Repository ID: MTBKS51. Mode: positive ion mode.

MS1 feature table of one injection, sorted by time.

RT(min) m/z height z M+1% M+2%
16.13 412.384 5.2e1 - - -
16.13 349.294 4.3e1 - - -
16.13 718.547 3.6e1 - - -
16.13 145.960 3.3e1 - - -
16.13 546.494 1.2e2 - - -
16.13 596.602 1.1e2 - - -
16.13 521.480 1.1e2 - - -
16.13 591.566 9.5e1 - - -
16.13 699.594 6.0e1 - - -
16.13 726.644 4.8e1 - - -
16.13 556.581 4.6e1 - - -
16.13 458.367 3.8e1 - - -
16.14 540.546 1.2e2 - - -
16.14 441.372 1.1e2 - - -
16.14 457.351 6.1e1 - - -
16.14 371.280 5.4e1 - - -
16.14 368.306 5.4e1 - - -
16.14 747.564 4.4e1 - - -
16.14 499.501 3.8e1 - - -
16.14 542.563 3.7e1 - - -
16.15 525.508 1.0e2 - - -
16.15 479.438 7.7e1 - - -
16.15 355.295 5.2e1 - - -
16.15 744.594 4.9e1 - - -
16.15 788.615 3.7e1 - - -
16.15 732.566 3.3e1 - - -
16.16 506.471 1.1e2 - - -
16.16 423.352 1.1e2 - - -
16.16 626.551 1.1e2 - - -
16.16 490.430 7.8e1 - - -
16.16 377.295 7.3e1 - - -
16.16 664.672 6.5e1 - - -
16.16 102.084 5.9e1 - - -
16.16 674.663 5.6e1 - - -
16.16 395.348 5.0e1 - - -
16.16 484.497 4.9e1 - - -
16.16 444.339 3.9e1 - - -
16.17 634.623 1.1e2 1 49 -
16.17 601.510 1.0e2 - - -
16.17 545.470 8.9e1 - - -
16.17 650.646 8.4e1 - - -
16.17 426.391 5.7e1 - - -
16.17 790.607 4.9e1 - - -
16.18 571.473 1.1e2 - - -
16.18 605.568 9.8e1 - - -
16.18 451.398 7.6e1 - - -
16.18 712.624 6.9e1 - - -
16.18 427.383 6.6e1 - - -
16.18 704.695 4.9e1 - - -
16.18 456.439 4.8e1 - - -
16.18 610.185 4.8e1 - - -
16.18 357.262 1.1e2 - - -
16.18 565.549 1.0e2 - - -
16.18 613.517 1.0e2 - - -
16.18 493.444 9.5e1 - - -
16.18 636.637 9.4e1 - - -
16.18 585.495 8.2e1 - - -
16.18 703.554 6.9e1 - - -
16.18 573.432 6.5e1 - - -
16.18 611.509 5.5e1 - - -
16.18 652.683 4.8e1 - - -
16.18 389.285 4.1e1 - - -
16.18 684.208 3.2e1 - - -
16.19 492.444 9.1e1 - - -
16.19 443.340 8.9e1 - - -
16.19 619.594 8.2e1 - - -
16.19 394.345 7.3e1 - - -
16.19 569.481 7.0e1 - - -
16.19 429.314 5.7e1 - - -
16.19 313.234 5.6e1 - - -
16.19 701.595 5.5e1 - - -
16.19 690.672 4.9e1 - - -
16.19 406.349 3.9e1 - - -
16.19 456.456 3.5e1 - - -
16.19 215.127 3.3e1 - - -
16.20 496.481 1.2e2 - - -
16.20 507.456 1.0e2 - - -
16.20 495.468 7.6e1 - - -
16.20 488.402 6.4e1 - - -
16.20 291.254 5.7e1 - - -
16.20 569.582 5.2e1 - - -
16.20 643.508 4.8e1 - - -
16.20 695.600 4.0e1 - - -
16.20 795.555 3.6e1 - - -
16.21 396.343 1.2e2 - - -
16.21 429.320 7.1e1 - - -
16.21 668.623 6.9e1 - - -
16.21 678.256 3.5e1 - - -
16.21 536.164 3.5e1 - - -
16.21 358.269 3.2e1 - - -
16.21 359.245 3.1e1 - - -
16.22 581.567 8.7e1 - - -
16.22 559.486 8.1e1 - - -
16.22 489.334 6.3e1 - - -
16.22 528.555 4.3e1 - - -
16.22 141.960 3.4e1 - - -
16.23 546.501 1.1e2 - - -
16.23 459.353 1.0e2 - - -
16.23 603.544 8.8e1 - - -
16.23 499.402 8.4e1 - - -
16.23 610.615 8.3e1 - - -
16.23 319.298 7.0e1 - - -
16.23 539.430 4.8e1 - - -
16.23 243.884 4.3e1 - - -
16.23 322.296 3.8e1 - - -
16.23 141.989 3.6e1 - - -
16.24 366.314 1.0e2 - - -
16.24 478.430 8.7e1 - - -
16.24 507.463 8.7e1 - - -
16.24 367.310 6.9e1 - - -
16.24 663.470 6.7e1 - - -
16.24 564.431 5.9e1 - - -
16.24 541.558 4.7e1 - - -
16.24 353.294 4.7e1 - - -
16.24 472.376 4.3e1 - - -
16.24 560.514 1.1e2 - - -
16.24 518.458 9.1e1 - - -
16.24 501.411 8.5e1 - - -
16.24 533.482 8.2e1 - - -
16.24 421.352 8.2e1 - - -
16.24 611.523 7.2e1 - - -
16.24 448.388 6.8e1 - - -
16.24 371.275 6.2e1 - - -
16.24 729.603 4.3e1 - - -
16.24 352.297 4.3e1 - - -
16.24 229.141 3.2e1 - - -
16.24 686.192 3.1e1 - - -
16.25 487.386 1.0e2 - - -
16.25 491.428 9.8e1 - - -
16.25 509.476 9.5e1 - - -
16.25 535.496 9.5e1 - - -
16.25 391.290 9.1e1 - - -
16.25 616.473 8.3e1 - - -
16.25 630.603 7.8e1 - - -
16.25 654.569 7.2e1 - - -
16.25 502.427 7.0e1 - - -
16.25 397.341 7.0e1 - - -
16.25 349.295 4.8e1 - - -
16.25 458.363 4.2e1 - - -
16.25 384.344 3.6e1 - - -
16.25 743.627 3.4e1 - - -
16.26 620.608 1.2e2 - - -
16.26 523.500 9.9e1 - - -
16.26 587.528 7.8e1 - - -
16.26 146.983 7.4e1 - - -
16.26 368.313 6.1e1 - - -
16.26 655.545 5.9e1 - - -
16.26 365.295 5.6e1 - - -
16.26 683.578 4.5e1 - - -
16.26 556.577 4.2e1 - - -
16.27 608.611 1.2e2 - - -
16.27 519.462 1.0e2 - - -
16.27 423.355 1.0e2 - - -
16.27 544.476 8.7e1 - - -
16.27 495.459 8.7e1 - - -
16.27 648.632 8.7e1 - - -
16.27 453.407 7.5e1 - - -
16.27 394.349 7.3e1 - - -
16.27 644.608 7.1e1 - - -
16.27 644.489 5.9e1 - - -
16.27 700.573 5.8e1 - - -
16.27 610.527 4.9e1 - - -
16.28 628.553 1.2e2 - - -
16.28 527.438 1.1e2 - - -
16.28 634.617 9.9e1 - - -
16.28 505.444 9.3e1 - - -
16.28 577.547 8.2e1 - - -
16.28 448.385 8.1e1 - - -
16.28 553.553 6.7e1 - - -
16.28 595.598 6.7e1 - - -
16.28 355.296 6.1e1 - - -
16.28 569.463 6.0e1 - - -
16.28 595.485 5.2e1 - - -
16.28 382.339 5.1e1 - - -
16.29 494.458 1.1e2 - - -
16.29 591.565 1.0e2 - - -
16.29 557.459 9.8e1 - - -
16.29 425.376 8.7e1 - - -
16.29 394.345 7.8e1 - - -
16.29 610.629 7.2e1 - - -
16.29 470.463 5.0e1 - - -
16.29 706.726 3.1e1 - - -
16.29 618.598 1.1e2 - - -
16.29 642.220 8.6e1 - - -
16.29 393.317 7.3e1 - - -
16.29 611.183 3.4e1 - - -
16.30 629.196 1.2e2 - - -
16.30 335.277 1.2e2 - - -
16.30 513.410 1.0e2 - - -
16.30 636.626 9.6e1 - - -
16.30 630.200 9.5e1 1 49 -
16.30 504.453 8.4e1 - - -
16.30 490.431 8.3e1 - - -
16.30 599.517 8.1e1 - - -
16.30 439.397 6.7e1 - - -
16.30 726.631 4.8e1 - - -
16.30 675.640 4.4e1 - - -
16.30 745.581 3.4e1 - - -
16.31 391.297 9.8e1 - - -
16.31 503.423 9.3e1 - - -
16.31 475.396 8.9e1 - - -
16.31 461.382 8.3e1 - - -
16.31 660.635 8.2e1 - - -
16.31 336.308 7.6e1 - - -
16.31 371.280 6.5e1 - - -
16.31 511.406 6.3e1 - - -
16.31 672.647 4.6e1 - - -
16.31 514.527 3.4e1 - - -
16.31 369.316 3.2e1 - - -
16.32 543.448 9.8e1 - - -
16.32 436.387 9.6e1 - - -
16.32 437.379 8.5e1 - - -
16.32 684.599 7.9e1 - - -
16.32 742.620 5.4e1 - - -
16.32 719.424 5.4e1 - - -
16.32 542.559 4.2e1 - - -
16.32 692.705 4.0e1 - - -
16.32 661.492 3.7e1 - - -
16.33 608.606 1.1e2 - - -
16.33 480.439 1.1e2 - - -
16.33 526.536 8.0e1 1 40 -
16.33 621.606 6.6e1 - - -
16.33 497.484 6.2e1 - - -
16.33 474.393 5.8e1 - - -
16.33 707.493 5.0e1 - - -
16.33 666.696 3.5e1 - - -
16.34 615.513 1.2e2 - - -
16.34 487.381 1.1e2 - - -
16.34 593.580 9.8e1 - - -
16.34 714.583 7.9e1 - - -
16.34 635.627 5.9e1 - - -
16.34 409.352 5.4e1 - - -
16.34 460.374 5.3e1 - - -
16.34 403.300 3.9e1 - - -
16.34 1013.709 3.9e1 - - -
16.34 413.379 3.7e1 - - -
16.35 508.480 1.2e2 - - -
16.35 422.372 9.5e1 - - -
16.35 453.404 8.9e1 - - -
16.35 478.425 8.1e1 - - -
16.35 467.421 7.9e1 - - -
16.35 462.397 7.7e1 - - -
16.35 628.573 7.1e1 - - -
16.35 672.526 5.6e1 - - -
16.35 484.491 4.5e1 - - -
16.35 353.291 4.4e1 - - -
16.35 182.965 4.2e1 - - -
16.35 554.561 1.2e2 - - -
16.35 574.519 1.1e2 - - -
16.35 557.461 9.8e1 - - -
16.35 399.303 8.5e1 - - -
16.35 527.428 8.5e1 - - -
16.35 664.660 7.9e1 - - -
16.35 451.401 7.9e1 - - -
16.35 964.732 7.3e1 - - -
16.35 516.448 7.0e1 - - -
16.35 514.426 6.4e1 - - -
16.35 619.452 5.6e1 - - -
16.35 672.634 5.0e1 - - -
16.35 103.958 4.8e1 - - -
16.35 359.241 4.6e1 - - -
16.36 642.558 8.4e1 - - -
16.36 676.659 7.2e1 - - -
16.36 674.654 6.3e1 - - -
16.36 790.590 4.9e1 - - -
16.36 381.322 4.8e1 - - -
16.36 970.701 4.2e1 - - -
16.36 965.721 3.8e1 - - -
16.37 620.600 1.2e2 - - -
16.37 616.464 9.2e1 - - -
16.37 450.403 8.6e1 - - -
16.37 577.553 7.7e1 - - -
16.37 429.323 7.3e1 - - -
16.37 969.680 7.0e1 - - -
16.37 610.189 4.6e1 - - -
16.37 688.508 4.1e1 - - -
16.37 556.576 3.5e1 - - -
16.38 537.506 1.2e2 - - -
16.38 920.695 1.2e2 - - -
16.38 452.408 1.1e2 - - -
16.38 563.520 1.1e2 - - -
16.38 549.506 1.1e2 - - -
16.38 335.283 1.1e2 - - -
16.38 380.326 1.0e2 - - -
16.38 459.355 8.6e1 - - -
16.38 629.542 8.5e1 - - -
16.38 477.406 8.5e1 - - -
16.38 408.363 8.3e1 - - -
16.38 436.392 8.2e1 - - -
16.38 698.602 7.9e1 - - -
16.38 516.444 7.5e1 - - -
16.38 599.511 7.3e1 - - -
16.38 703.544 7.2e1 - - -
16.38 471.366 6.7e1 - - -
16.38 486.397 6.4e1 - - -
16.38 728.596 6.3e1 - - -
16.38 747.570 4.2e1 - - -
16.38 705.531 4.1e1 - - -
16.38 102.093 4.0e1 - - -
16.38 922.707 3.1e1 - - -
16.39 925.660 1.2e2 - - -
16.39 920.704 1.1e2 - - -
16.39 574.534 1.1e2 - - -
16.39 601.507 1.1e2 - - -
16.39 366.323 1.0e2 - - -
16.39 519.454 9.9e1 - - -
16.39 464.418 8.8e1 - - -
16.39 526.527 6.8e1 - - -
16.39 641.545 6.3e1 - - -
16.39 934.709 5.3e1 - - -
16.39 395.343 5.0e1 - - -
16.39 751.523 4.6e1 - - -
16.40 628.543 1.1e2 - - -
16.40 602.563 9.8e1 - - -
16.40 455.400 9.4e1 - - -
16.40 630.474 5.1e1 - - -
16.40 639.657 3.3e1 - - -
16.40 441.367 1.2e2 - - -
16.40 546.494 1.1e2 - - -
16.40 582.586 1.1e2 - - -
16.40 545.465 1.0e2 - - -
16.40 437.379 9.2e1 - - -
16.40 411.362 8.6e1 - - -
16.40 585.493 8.4e1 - - -
16.40 313.234 6.1e1 - - -
16.40 291.250 5.5e1 - - -
16.40 149.023 5.4e1 - - -
16.40 511.397 5.1e1 - - -
16.40 941.627 5.0e1 - - -
16.40 541.551 4.3e1 - - -
16.40 719.538 4.1e1 - - -
16.40 461.278 3.9e1 - - -
16.40 195.124 3.6e1 - - -
16.41 549.497 1.1e2 - - -
16.41 582.592 1.0e2 - - -
16.41 561.495 9.7e1 - - -
16.41 479.425 8.9e1 - - -
16.41 490.416 8.8e1 - - -
16.41 425.377 8.7e1 - - -
16.41 415.304 7.2e1 - - -
16.41 434.371 6.6e1 - - -
16.41 921.706 6.5e1 - - -
16.41 217.107 6.4e1 - - -
16.41 420.357 6.1e1 - - -
16.41 897.605 5.9e1 - - -
16.41 621.535 4.7e1 - - -
16.41 710.595 4.4e1 - - -
16.41 730.580 3.6e1 - - -
16.41 702.693 3.5e1 - - -
16.41 182.968 3.4e1 - - -
16.42 634.621 9.8e1 - - -
16.42 517.438 9.5e1 - - -
16.42 596.602 9.2e1 - - -
16.42 533.474 9.1e1 - - -
16.42 627.532 8.9e1 - - -
16.42 506.469 8.7e1 - - -
16.42 648.642 7.9e1 - - -
16.42 367.312 7.4e1 - - -
16.42 674.645 7.4e1 - - -
16.42 575.438 7.3e1 - - -
16.42 489.339 7.1e1 - - -
16.42 567.567 6.8e1 - - -
16.42 890.686 6.2e1 - - -
16.42 669.555 5.7e1 - - -
16.42 577.391 4.2e1 - - -
16.42 442.357 4.2e1 - - -
16.42 432.353 3.6e1 - - -
16.42 678.262 3.5e1 - - -
16.43 513.417 1.0e2 - - -
16.43 605.560 9.3e1 - - -
16.43 443.336 9.0e1 - - -
16.43 518.466 8.4e1 - - -
16.43 746.567 7.1e1 - - -
16.43 512.521 6.7e1 - - -
16.43 511.503 6.4e1 - - -
16.43 676.674 6.1e1 - - -
16.43 427.395 6.0e1 - - -
16.44 577.538 1.0e2 - - -
16.44 435.368 9.4e1 - - -
16.44 535.490 9.3e1 - - -
16.44 495.456 9.0e1 - - -
16.44 102.085 7.3e1 - - -
16.44 511.491 7.0e1 - - -
16.44 419.343 6.6e1 - - -
16.44 574.419 4.3e1 - - -
16.44 358.272 3.2e1 - - -
16.45 508.474 1.1e2 - - -
16.45 630.594 8.4e1 - - -
16.45 650.655 8.4e1 - - -
16.45 643.538 7.3e1 - - -
16.45 433.351 6.9e1 - - -
16.45 540.441 6.2e1 - - -
16.45 569.577 5.7e1 - - -
16.45 389.282 3.5e1 - - -
16.46 379.306 1.2e2 - - -
16.46 662.645 9.1e1 - - -
16.46 477.414 9.0e1 - - -
16.46 505.439 8.9e1 - - -
16.46 561.511 8.8e1 - - -
16.46 838.603 8.4e1 1 57 -
